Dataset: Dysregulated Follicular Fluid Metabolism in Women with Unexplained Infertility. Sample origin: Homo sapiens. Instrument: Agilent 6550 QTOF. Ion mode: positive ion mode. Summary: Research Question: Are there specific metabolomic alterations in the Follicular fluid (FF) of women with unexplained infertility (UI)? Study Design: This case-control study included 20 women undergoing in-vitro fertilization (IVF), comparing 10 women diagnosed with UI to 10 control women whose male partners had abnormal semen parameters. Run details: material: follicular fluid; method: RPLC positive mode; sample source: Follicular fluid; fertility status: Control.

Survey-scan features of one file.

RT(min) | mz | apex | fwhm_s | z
12.28 | 932.738 | 2.1e3 | 32 | -
12.28 | 383.325 | 2.0e3 | 48 | -
12.28 | 308.291 | 1.9e3 | 22 | -
12.33 | 716.625 | 8.3e3 | 58 | 1
12.33 | 484.466 | 6.3e3 | 95 | 1
12.33 | 370.290 | 5.6e3 | 119 | -
12.33 | 302.301 | 4.4e3 | 208 | -
12.33 | 275.273 | 4.1e3 | 159 | -
12.33 | 287.143 | 3.8e3 | 78 | -
12.33 | 426.352 | 3.4e3 | 142 | -
12.33 | 246.239 | 3.1e3 | 301 | -
12.33 | 301.139 | 3.1e3 | 284 | -
12.33 | 398.320 | 2.7e3 | 176 | -
12.33 | 523.549 | 2.5e3 | 258 | -
12.33 | 330.332 | 2.3e3 | 84 | -
12.33 | 456.434 | 2.2e3 | 47 | -
12.33 | 576.324 | 2.1e3 | 67 | -
12.38 | 429.367 | 6.8e3 | 67 | -
12.38 | 893.613 | 6.0e3 | 55 | 1
12.38 | 592.454 | 4.9e3 | 103 | 1
12.38 | 560.463 | 4.5e3 | 62 | 1
12.38 | 368.274 | 3.6e3 | 176 | -
12.38 | 843.716 | 3.4e3 | 94 | -
12.38 | 317.242 | 3.4e3 | 78 | -
12.38 | 446.248 | 3.3e3 | 145 | -
12.38 | 614.563 | 2.4e3 | 104 | -
12.38 | 344.275 | 2.4e3 | 211 | -
12.38 | 387.176 | 2.2e3 | 65 | -
12.38 | 256.296 | 2.1e3 | 23 | -
12.44 | 637.297 | 8.2e3 | 72 | -
12.44 | 696.370 | 4.7e3 | 139 | 1
12.44 | 424.338 | 4.0e3 | 152 | -
12.44 | 542.534 | 3.8e3 | 73 | -
12.44 | 294.156 | 3.1e3 | 203 | -
12.44 | 662.563 | 2.0e3 | 64 | -
12.44 | 397.306 | 1.8e3 | 35 | -
12.49 | 895.627 | 9.1e3 | 53 | 1
12.49 | 228.265 | 5.3e3 | 90 | -
12.49 | 531.400 | 4.4e3 | 123 | 1
12.49 | 360.313 | 3.7e3 | 171 | -
12.49 | 286.212 | 3.4e3 | 229 | -
12.49 | 431.378 | 3.3e3 | 86 | -
12.49 | 486.260 | 3.3e3 | 132 | -
12.49 | 664.583 | 2.9e3 | 127 | 1
12.49 | 165.125 | 2.4e3 | 256 | -
12.49 | 342.259 | 2.4e3 | 258 | -
12.49 | 670.625 | 2.3e3 | 112 | -
12.49 | 313.186 | 1.8e3 | 23 | -
12.49 | 643.596 | 1.7e3 | 40 | -
12.54 | 430.375 | 5.1e3 | 90 | -
12.54 | 139.121 | 3.4e3 | 149 | -
12.54 | 668.339 | 3.0e3 | 100 | -
12.54 | 514.504 | 2.5e3 | 87 | -
12.54 | 368.420 | 2.5e3 | 201 | -
12.54 | 312.156 | 2.1e3 | 49 | -
12.60 | 462.271 | 4.6e3 | 164 | -
12.60 | 135.045 | 3.1e3 | 79 | -
12.60 | 638.300 | 3.0e3 | 89 | -
12.60 | 867.595 | 2.7e3 | 63 | 1
12.60 | 881.612 | 2.0e3 | 35 | -
12.60 | 712.637 | 1.7e3 | 241 | -
12.65 | 953.582 | 3.1e3 | 64 | 1
12.65 | 750.533 | 1.7e3 | 16 | -
12.65 | 752.549 | 1.7e3 | 41 | -
12.65 | 536.430 | 1.7e3 | 30 | -
12.70 | 640.577 | 3.1e3 | 119 | -
12.70 | 587.540 | 2.3e3 | 259 | -
12.70 | 710.634 | 2.2e3 | 71 | -
12.70 | 628.542 | 2.1e3 | 265 | -
12.76 | 638.563 | 3.2e3 | 93 | -
12.76 | 726.550 | 2.8e3 | 286 | -
12.76 | 647.450 | 2.3e3 | 98 | -
12.76 | 951.568 | 1.9e3 | 60 | -
12.76 | 413.263 | 1.8e3 | 34 | -
12.82 | 468.384 | 1.9e3 | 263 | -
12.87 | 559.509 | 3.1e3 | 262 | -
12.87 | 684.606 | 2.3e3 | 259 | -
12.87 | 238.097 | 1.9e3 | 140 | -
12.87 | 859.723 | 1.8e3 | 47 | -
12.93 | 642.593 | 4.3e3 | 111 | -
12.93 | 857.575 | 1.8e3 | 207 | -
12.99 | 594.592 | 5.3e3 | 278 | -
12.99 | 718.567 | 3.6e3 | 230 | -
12.99 | 576.458 | 1.9e3 | 50 | -
13.04 | 763.390 | 2.0e3 | 121 | -
13.11 | 230.245 | 2.1e3 | 202 | -
13.16 | 123.079 | 4.1e3 | 257 | -
13.16 | 340.236 | 2.4e3 | 249 | -
13.16 | 656.574 | 2.3e3 | 259 | -
13.16 | 764.547 | 1.7e3 | 189 | -
13.16 | 332.327 | 1.5e3 | 32 | -
13.22 | 796.517 | 1.8e3 | 201 | -
13.28 | 568.456 | 1.6e3 | 28 | -
13.28 | 344.207 | 1.5e3 | 40 | -
13.33 | 828.541 | 7.7e3 | 255 | -
13.33 | 608.256 | 3.0e3 | 282 | -
13.33 | 890.529 | 2.6e3 | 233 | -
13.33 | 892.534 | 1.8e3 | 230 | -
13.33 | 271.138 | 1.6e3 | 157 | -
13.39 | 474.279 | 3.8e3 | 271 | 1
